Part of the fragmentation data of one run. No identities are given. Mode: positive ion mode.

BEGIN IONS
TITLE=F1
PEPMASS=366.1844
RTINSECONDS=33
122.0962 100
181.0962 94
105.0694 73
245.0950 52
125.0693 12
182.1018 10
110.0708 8
106.0715 8
251.1517 6
153.1021 5
246.0998 5
123.1014 4
END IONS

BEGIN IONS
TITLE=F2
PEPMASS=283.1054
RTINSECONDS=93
283.1079 100
143.1183 42
129.1053 40
110.0661 38
197.1262 33
86.0946 31
130.0649 29
84.9604 28
156.0789 27
229.1177 26
84.0446 25
211.1128 23
84.0747 22
83.0602 21
199.1477 21
176.1185 19
229.1545 18
120.0785 15
END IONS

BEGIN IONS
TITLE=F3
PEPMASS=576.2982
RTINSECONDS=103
314.1712 100
576.2919 83
245.1287 71
428.2156 62
331.1620 49
217.1307 42
419.7211 27
120.0800 26
213.1246 19
468.2469 19
266.1261 18
315.1735 18
110.0704 17
429.2171 13
155.0918 11
420.2215 11
226.1182 10
470.2385 10
END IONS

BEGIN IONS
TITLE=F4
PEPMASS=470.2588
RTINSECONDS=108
244.1303 100
181.1334 41
209.1277 12
245.1319 12
229.0995 11
181.0967 11
147.0755 9
130.0492 9
227.0859 7
153.1370 6
151.0874 5
452.2512 4
110.0716 4
END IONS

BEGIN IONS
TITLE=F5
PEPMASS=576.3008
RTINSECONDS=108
314.1715 100
576.2992 62
419.7196 29
217.1195 27
245.1292 21
428.2148 21
315.1735 20
266.1247 20
110.0703 20
331.1624 15
155.0921 15
420.2200 14
468.2465 14
235.1197 13
363.1800 11
120.0808 10
573.3147 9
249.0992 8
END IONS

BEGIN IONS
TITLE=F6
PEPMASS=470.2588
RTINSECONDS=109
244.1300 100
181.1332 26
227.0857 12
245.1301 12
147.0760 11
209.1303 10
229.1009 9
181.0980 7
199.0913 7
452.2544 6
153.1401 6
151.0876 5
130.0499 5
123.0925 4
END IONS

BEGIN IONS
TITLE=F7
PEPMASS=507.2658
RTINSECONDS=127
507.2662 100
110.0713 39
244.1655 28
129.1023 12
84.0806 10
266.1610 9
377.1922 4
226.1566 4
147.1128 3
120.0800 3
130.0854 3
395.2029 3
420.2190 3
248.1535 3
245.1696 3
488.2859 3
181.0968 3
371.6864 2
END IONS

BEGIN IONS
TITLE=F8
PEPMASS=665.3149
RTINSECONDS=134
665.3147 100
203.1031 55
463.2191 36
136.0754 34
229.1193 24
435.2246 21
366.1664 15
350.1349 13
86.0962 11
204.1386 10
159.0759 8
464.2228 8
300.1554 7
204.1063 6
347.1599 6
244.1296 5
662.3261 5
436.2282 4
END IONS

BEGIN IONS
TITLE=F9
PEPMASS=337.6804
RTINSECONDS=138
244.1302 100
143.1180 73
147.0772 21
233.1292 20
130.0500 18
171.1133 18
261.1241 15
136.0761 13
227.1034 12
245.1327 11
84.0445 7
144.1207 6
268.1673 4
END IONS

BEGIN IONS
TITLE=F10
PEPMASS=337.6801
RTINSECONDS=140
244.1301 100
143.1178 88
130.0498 25
147.0767 25
233.1296 20
171.1137 18
136.0755 16
261.1250 16
227.1030 13
84.0445 12
245.1337 10
144.1208 7
120.0798 7
129.1020 5
268.1630 5
84.0807 5
234.1325 4
END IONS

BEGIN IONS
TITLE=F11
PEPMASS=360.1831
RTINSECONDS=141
217.1280 100
245.1223 64
120.0773 40
116.0673 38
263.1326 30
360.1822 23
218.1323 11
246.1228 8
247.1039 8
86.0942 7
158.1119 6
END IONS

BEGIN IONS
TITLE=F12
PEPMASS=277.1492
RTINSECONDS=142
211.1283 100
86.0890 72
244.1095 68
130.0390 67
84.0376 50
183.1346 48
227.0840 34
169.1203 30
147.0639 26
212.1315 15
197.1132 14
84.0732 12
190.1232 11
115.0779 10
98.0502 7
228.0877 6
245.1115 5
101.0623 5
END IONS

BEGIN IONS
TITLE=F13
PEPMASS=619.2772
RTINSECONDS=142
619.2787 100
341.1552 39
244.1466 23
244.1098 16
120.0705 10
104.0445 9
147.1015 8
376.1396 7
391.2020 7
342.1590 7
217.1145 5
129.0919 5
201.0916 5
147.0663 4
616.2767 4
229.0823 4
130.0766 4
245.1109 4
END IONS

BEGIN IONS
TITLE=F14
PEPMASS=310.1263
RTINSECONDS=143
244.1334 100
104.0387 79
147.0930 19
84.0691 17
120.0646 17
217.1049 17
245.1150 13
245.1008 12
130.0691 12
129.0857 11
226.1249 9
286.1294 7
106.0345 5
116.0547 4
END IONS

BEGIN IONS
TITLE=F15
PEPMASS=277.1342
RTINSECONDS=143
211.1165 100
86.0844 83
244.0960 80
130.0325 77
84.0327 57
183.1244 45
227.0731 36
169.1108 29
197.1024 22
147.0564 22
212.1195 17
136.0569 16
190.1129 15
84.0685 12
115.0710 12
245.0977 10
98.0471 8
228.0813 8
END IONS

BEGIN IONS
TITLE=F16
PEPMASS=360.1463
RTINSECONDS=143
229.1242 100
217.1048 68
245.0957 43
360.1456 37
104.0386 26
116.0549 22
120.0643 21
263.1040 16
229.0713 11
201.0793 11
230.1271 8
218.1073 8
86.0846 6
246.1002 5
129.0852 5
244.1333 5
END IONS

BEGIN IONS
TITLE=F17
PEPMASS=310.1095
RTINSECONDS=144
244.1199 100
104.0330 79
120.0578 23
84.0649 22
147.0848 20
129.0779 17
217.0934 14
245.1230 12
245.0992 12
245.0874 11
130.0615 11
226.1124 8
286.1122 6
106.0287 4
201.0861 4
199.0804 4
END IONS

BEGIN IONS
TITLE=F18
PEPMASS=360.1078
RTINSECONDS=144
229.0997 100
217.0817 37
360.1086 32
245.0699 23
104.0275 20
120.0518 11
116.0425 11
201.0583 10
230.1019 10
229.0455 10
263.0746 10
86.0755 6
200.0921 5
END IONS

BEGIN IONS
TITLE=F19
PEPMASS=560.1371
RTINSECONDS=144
245.0546 100
560.1373 75
169.0563 26
141.0681 26
392.0878 20
120.0513 19
316.0897 17
246.0585 11
217.0804 6
110.0445 6
489.1160 6
223.0174 5
END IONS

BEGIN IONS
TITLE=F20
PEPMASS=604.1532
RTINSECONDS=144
604.1534 100
489.1171 37
136.0428 33
169.0927 31
227.0484 19
197.0813 19
261.0610 17
233.0726 15
116.0421 12
360.1041 11
490.1190 11
245.0538 10
326.0918 9
441.1288 8
229.0625 4
461.1256 4
472.1260 4
170.0952 4
END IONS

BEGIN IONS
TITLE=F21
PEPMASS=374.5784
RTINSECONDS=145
244.0939 100
167.0320 70
233.0270 40
185.0379 34
217.0692 16
147.0696 14
245.0774 14
104.0215 10
215.0219 10
226.0881 10
102.0245 9
129.0642 9
84.0559 9
84.0193 8
120.0451 7
130.0482 6
168.0350 6
243.0083 5
END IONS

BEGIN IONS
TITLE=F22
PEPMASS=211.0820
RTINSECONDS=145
211.0821 100
86.0710 13
154.0280 11
183.0954 10
138.0874 5
98.0304 5
155.1091 3
114.0578 3
195.0359 2
155.0326 2
127.0477 1
184.0960 1
153.0189 1
194.0611 1
87.0751 1
END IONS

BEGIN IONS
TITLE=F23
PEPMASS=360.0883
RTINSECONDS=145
229.0869 100
217.0700 55
360.0895 38
245.0561 30
104.0219 22
116.0358 18
120.0455 18
244.0932 16
263.0634 14
201.0462 14
229.0327 12
203.0610 9
230.0883 9
155.0722 9
218.0720 9
86.0705 8
END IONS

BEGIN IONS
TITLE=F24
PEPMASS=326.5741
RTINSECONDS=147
244.0314 100
185.0906 41
86.0614 36
147.0174 24
169.0658 23
213.0747 19
129.9977 16
197.0498 16
227.0114 16
310.0888 14
245.0340 11
84.0104 7
END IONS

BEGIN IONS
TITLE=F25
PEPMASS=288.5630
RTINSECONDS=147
110.0267 100
116.0238 68
251.0501 40
223.0663 36
178.0624 27
86.0619 22
252.0525 6
111.0295 5
END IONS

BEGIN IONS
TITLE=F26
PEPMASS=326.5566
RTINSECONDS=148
244.0179 100
185.0804 45
86.0568 40
147.0094 24
169.0569 24
213.0631 20
310.0718 18
197.0385 17
129.9902 16
226.9995 15
245.0208 12
84.0058 8
191.0604 5
186.0839 4
211.0498 4
END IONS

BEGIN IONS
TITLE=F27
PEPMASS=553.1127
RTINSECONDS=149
553.1130 100
229.0628 41
325.0568 20
440.0746 18
212.0182 16
309.0212 12
343.0601 10
211.0603 9
167.0144 9
239.0431 7
183.0756 6
184.0339 6
326.0440 6
194.9980 6
230.0659 5
125.0206 5
86.0615 4
441.0781 4
END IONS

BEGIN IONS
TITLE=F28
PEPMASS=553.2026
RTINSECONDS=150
553.2028 100
229.1003 34
325.1104 20
440.1460 19
212.0522 12
211.0943 10
343.1155 10
309.0715 9
167.0413 7
183.1052 7
326.0955 7
239.0817 5
184.0637 5
86.0756 5
230.1023 4
441.1511 4
244.0712 4
195.0297 4
END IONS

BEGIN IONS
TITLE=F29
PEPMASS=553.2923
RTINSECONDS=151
553.2924 100
229.1377 37
440.2169 18
212.0871 16
325.1624 15
309.1228 10
343.1720 10
211.1281 9
244.1101 9
167.0681 9
86.0891 8
183.1348 8
245.0948 6
326.1531 6
125.0610 5
239.1194 5
441.2191 5
195.0624 5
END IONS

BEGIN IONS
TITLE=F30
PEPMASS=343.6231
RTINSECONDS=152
229.1019 100
214.0802 40
142.0643 32
156.0585 19
169.0690 16
186.0915 15
112.0606 14
311.1104 12
127.0568 11
230.1050 11
120.0528 11
155.0461 10
86.0764 8
197.0574 8
183.1064 8
243.0785 7
157.0717 6
217.0826 5
END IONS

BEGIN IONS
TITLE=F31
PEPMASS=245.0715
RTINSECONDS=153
245.0716 100
154.0373 40
120.0524 34
217.0834 15
172.0713 5
98.0383 4
153.0302 4
121.0569 3
103.0297 3
155.0410 2
137.0388 2
218.0860 2
148.0413 2
END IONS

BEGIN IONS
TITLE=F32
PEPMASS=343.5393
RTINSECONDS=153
229.0459 100
214.0288 41
142.0295 31
169.0274 22
112.0337 19
186.0459 18
156.0204 18
86.0552 14
127.0259 12
155.0069 12
230.0500 11
116.0146 11
157.0319 10
197.0111 10
311.0374 9
183.0601 8
215.0351 8
120.0239 6
END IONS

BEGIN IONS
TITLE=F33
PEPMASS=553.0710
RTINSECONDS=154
326.0523 100
229.0456 26
327.0548 16
200.0444 12
228.0260 7
553.0709 6
325.0314 6
86.0550 4
END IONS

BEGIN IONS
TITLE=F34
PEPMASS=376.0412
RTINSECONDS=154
229.0435 100
120.0223 43
376.0411 29
245.0104 19
217.0281 19
230.0453 9
183.0613 6
86.0543 6
END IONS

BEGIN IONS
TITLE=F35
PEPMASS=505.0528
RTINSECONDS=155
229.0421 100
136.0083 16
249.0372 12
230.0446 11
86.0537 5
END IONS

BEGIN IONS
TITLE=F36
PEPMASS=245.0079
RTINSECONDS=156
245.0078 100
120.0215 57
153.9976 40
98.0105 12
217.0289 7
152.9913 5
172.0265 4
155.0005 4
121.0248 4
126.0181 2
130.9864 2
END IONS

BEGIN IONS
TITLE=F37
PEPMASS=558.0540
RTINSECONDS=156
360.0150 100
263.0099 26
361.0172 21
END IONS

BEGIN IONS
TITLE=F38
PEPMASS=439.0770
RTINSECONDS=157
211.0409 100
439.0774 80
183.0599 62
324.0698 56
86.0542 44
229.0429 38
326.0484 37
116.0133 26
212.0442 10
325.0719 10
184.0620 7
327.0507 5
98.0117 5
213.0552 5
296.0887 4
125.9927 4
END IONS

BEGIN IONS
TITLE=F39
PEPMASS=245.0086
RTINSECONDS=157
245.0083 100
120.0221 55
153.9984 35
98.0118 13
217.0246 12
152.9900 8
121.0234 7
172.0274 3
199.0238 3
END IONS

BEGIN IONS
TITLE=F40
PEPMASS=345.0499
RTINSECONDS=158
110.0164 100
251.0268 73
229.0417 56
223.0456 49
116.0125 48
178.0457 36
86.0537 24
165.9797 12
252.0287 10
183.0598 7
234.0091 7
224.0459 6
230.0441 6
179.0473 6
111.0203 5
217.0409 5
206.0272 5
233.0255 5
END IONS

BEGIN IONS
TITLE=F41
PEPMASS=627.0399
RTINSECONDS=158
383.0396 100
627.0398 91
229.0413 46
155.0047 26
384.0421 22
217.0261 18
286.0353 17
127.0230 13
245.0075 12
120.0207 9
360.0147 7
230.0431 6
530.0327 6
399.0060 5
183.0578 5
361.0150 4
END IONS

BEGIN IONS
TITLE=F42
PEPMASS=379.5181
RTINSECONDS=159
118.0269 100
217.0249 95
245.0059 85
143.0459 70
226.9871 64
344.0104 62
171.0261 52
120.0198 47
102.0037 46
268.0319 43
229.0037 36
199.0084 31
84.0018 25
326.0083 23
183.0195 20
141.0313 15
218.0270 13
229.0360 12
END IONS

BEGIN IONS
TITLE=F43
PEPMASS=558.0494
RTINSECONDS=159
360.0113 100
263.0075 22
361.0143 21
END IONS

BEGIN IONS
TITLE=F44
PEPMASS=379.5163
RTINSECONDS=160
245.0036 100
118.0265 98
217.0240 89
226.9880 77
344.0069 58
171.0259 52
143.0458 52
102.0032 49
268.0309 49
120.0192 44
84.0021 33
229.0045 29
199.0082 27
183.0185 22
169.0118 20
326.0106 19
218.0262 18
229.0365 16
END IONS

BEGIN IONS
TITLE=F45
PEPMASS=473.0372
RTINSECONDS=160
229.0389 100
217.0232 15
230.0421 14
245.0040 11
120.0200 11
473.0374 10
376.0327 8
86.0530 5
END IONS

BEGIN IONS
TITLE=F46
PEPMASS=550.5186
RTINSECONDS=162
229.9990 100
136.0075 26
155.0042 18
365.0372 17
235.0274 15
217.0257 12
337.0551 11
231.0008 10
212.9812 9
245.0066 8
263.0087 8
183.0579 7
127.0235 5
252.0084 5
132.9940 4
399.0040 4
END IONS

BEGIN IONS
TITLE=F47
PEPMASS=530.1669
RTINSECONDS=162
229.0984 100
127.0548 28
155.0436 22
530.1672 15
230.1010 11
302.0759 10
376.1300 8
120.0506 7
399.1046 5
END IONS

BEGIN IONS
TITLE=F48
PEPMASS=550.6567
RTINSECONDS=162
230.0572 100
136.0420 20
365.1286 19
235.0865 16
155.0425 12
231.0598 11
337.1407 11
217.0797 11
263.0741 9
213.0349 7
245.0681 7
183.1038 7
366.1297 4
END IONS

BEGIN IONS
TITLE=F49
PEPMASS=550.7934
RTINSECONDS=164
230.1137 100
136.0760 28
155.0812 19
365.2198 18
235.1441 15
217.1349 15
231.1155 13
245.1251 13
337.2242 12
183.1498 12
213.0875 9
263.1394 7
120.0798 6
86.0962 6
127.0866 6
252.1341 6
133.0609 5
116.0710 4
END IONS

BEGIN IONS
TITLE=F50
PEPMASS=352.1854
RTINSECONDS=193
235.1078 100
179.1172 71
352.1855 46
236.1109 14
123.0550 10
180.1180 9
207.1124 4
END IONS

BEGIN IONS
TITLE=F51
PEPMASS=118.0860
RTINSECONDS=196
118.0864 100
115.0074 6
END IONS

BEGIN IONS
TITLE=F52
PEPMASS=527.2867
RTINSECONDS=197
200.0699 100
299.1382 52
271.1428 40
229.1542 34
172.0751 19
201.0756 17
300.1417 15
272.1448 9
120.0817 7
287.1476 5
264.1560 4
END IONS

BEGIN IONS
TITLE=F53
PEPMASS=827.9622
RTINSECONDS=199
360.1924 100
236.1392 62
264.1357 36
151.0496 34
263.1370 33
229.1544 29
219.1104 22
361.1872 16
344.1816 16
163.0514 15
230.1081 15
195.1156 13
228.1176 11
183.1515 10
169.1364 9
312.2058 9
638.3422 9
211.1499 9
END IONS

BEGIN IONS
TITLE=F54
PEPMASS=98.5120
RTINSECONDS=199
96.0082 100
88.0227 27
87.0002 19
96.9980 14
END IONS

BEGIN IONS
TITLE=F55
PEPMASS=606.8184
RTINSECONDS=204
230.1116 100
136.0741 77
217.1356 26
155.0782 19
365.2184 19
594.3258 18
375.1799 16
183.1454 14
244.1318 13
269.1455 13
231.1179 12
344.1869 11
214.0966 11
213.0852 10
605.2975 10
604.3036 10
115.0596 10
154.1230 10
END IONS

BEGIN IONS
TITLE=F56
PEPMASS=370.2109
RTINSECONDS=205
273.1354 100
229.1552 88
301.1295 64
178.0619 41
206.0538 31
86.0961 28
274.1381 19
302.1313 18
183.1484 13
242.1400 10
230.1583 9
211.1430 8
217.0744 8
207.0610 6
241.1528 6
255.1247 6
132.1035 4
END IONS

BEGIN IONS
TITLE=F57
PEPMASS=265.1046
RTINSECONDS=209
265.1057 100
193.0838 19
231.0413 9
171.1260 8
148.0396 8
100.0739 7
155.0729 7
196.1044 7
224.0983 6
206.0851 6
127.0836 5
126.9323 5
149.0940 5
167.9492 5
190.0836 4
205.0855 4
245.1279 4
260.0941 4
END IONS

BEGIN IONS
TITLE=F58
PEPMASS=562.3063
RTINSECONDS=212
344.1793 100
229.1571 43
118.0873 36
217.1335 30
227.1070 30
361.2036 27
84.0423 26
500.2452 26
486.2669 25
171.1517 21
358.2129 21
245.1048 19
279.1843 16
199.1068 16
345.1508 16
120.0825 15
559.2818 15
392.2260 15
END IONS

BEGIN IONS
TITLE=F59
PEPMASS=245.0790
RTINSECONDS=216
245.0787 100
98.0571 13
138.0288 7
130.0620 7
189.0285 7
120.0808 6
153.0685 6
180.0405 6
97.0642 6
114.0610 6
121.0816 6
140.9859 5
97.9913 5
211.1166 5
137.0569 5
161.0722 5
170.0837 5
201.0769 5
END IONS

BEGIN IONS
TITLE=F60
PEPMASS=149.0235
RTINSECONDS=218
149.0256 100
110.0413 12
107.0595 10
118.9074 8
134.9987 5
END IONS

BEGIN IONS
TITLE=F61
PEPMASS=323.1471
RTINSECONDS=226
323.1442 100
277.1586 11
174.9891 11
167.0204 10
197.1248 10
244.1257 10
184.0621 9
191.1479 9
226.1091 9
251.1232 8
254.1180 8
193.1018 7
319.0999 7
147.0764 6
183.0170 6
211.1413 6
298.1398 6
74.9279 6
END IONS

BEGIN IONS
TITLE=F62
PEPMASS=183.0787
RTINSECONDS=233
105.0329 100
183.0800 99
164.0700 22
86.0959 19
113.9637 10
141.9547 9
158.9714 7
107.9450 7
136.0933 7
157.0981 7
109.0982 6
107.0395 6
149.9890 6
144.0541 6
180.0240 6
82.0643 5
106.0304 5
116.9728 5
END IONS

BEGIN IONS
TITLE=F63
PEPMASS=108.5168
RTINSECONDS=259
96.0097 100
87.0053 43
105.0121 16
86.0090 15
104.9975 11
106.0334 11
77.9980 10
106.0134 9
97.0096 8
97.0262 8
104.0158 7
END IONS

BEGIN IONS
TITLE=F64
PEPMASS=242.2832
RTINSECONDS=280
242.2807 100
86.0981 17
187.1357 15
177.1584 13
184.0995 12
150.0998 11
201.0659 11
140.8840 11
83.0478 10
236.8700 9
211.1401 9
179.0006 9
162.0121 8
205.9852 8
167.1842 7
181.9531 5
END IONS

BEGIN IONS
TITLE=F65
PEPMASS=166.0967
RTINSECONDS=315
124.0873 100
166.0949 72
84.9586 21
103.0576 11
138.1023 7
138.9882 7
138.9531 6
153.9371 6
107.0595 6
149.9751 6
162.9836 5
84.0419 5
126.1222 5
143.9967 5
149.0608 4
END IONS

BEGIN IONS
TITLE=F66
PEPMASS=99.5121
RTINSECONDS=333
97.0101 100
88.0204 44
88.9993 12
84.9446 9
END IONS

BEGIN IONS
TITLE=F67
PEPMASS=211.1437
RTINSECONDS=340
211.1466 100
153.1518 13
194.0203 11
83.0232 10
97.0949 10
169.0760 10
86.0933 8
114.0901 7
138.1252 6
183.1492 6
193.0708 6
159.9819 5
END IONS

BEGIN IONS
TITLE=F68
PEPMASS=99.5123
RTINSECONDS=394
97.0106 100
88.0067 42
87.9925 10
95.0271 8
END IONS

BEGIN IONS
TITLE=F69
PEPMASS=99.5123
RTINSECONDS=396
97.0100 100
98.0047 46
88.0070 37
END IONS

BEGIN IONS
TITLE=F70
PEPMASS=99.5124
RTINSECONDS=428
97.0092 100
98.0087 41
87.0026 17
89.0014 15
74.9364 11
88.0088 11
END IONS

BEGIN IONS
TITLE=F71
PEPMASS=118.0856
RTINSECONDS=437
118.0879 100
76.9319 19
94.9442 14
97.0123 14
106.9364 7
115.9571 4
END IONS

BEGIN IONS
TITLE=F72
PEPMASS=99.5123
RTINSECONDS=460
97.0089 100
88.0047 33
98.0063 25
91.9047 6
END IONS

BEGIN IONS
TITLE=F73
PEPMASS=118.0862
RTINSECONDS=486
118.0883 100
76.9287 12
91.9650 5
END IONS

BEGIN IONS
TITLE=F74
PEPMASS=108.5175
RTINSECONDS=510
106.0128 100
98.0109 49
98.9504 44
END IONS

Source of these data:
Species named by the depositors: Escherichia coli
Acquired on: maXis 4G
Sample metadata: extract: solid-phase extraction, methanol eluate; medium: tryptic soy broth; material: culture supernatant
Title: AMG Bloom Attack
Tags: bacteria, cultures, bloom
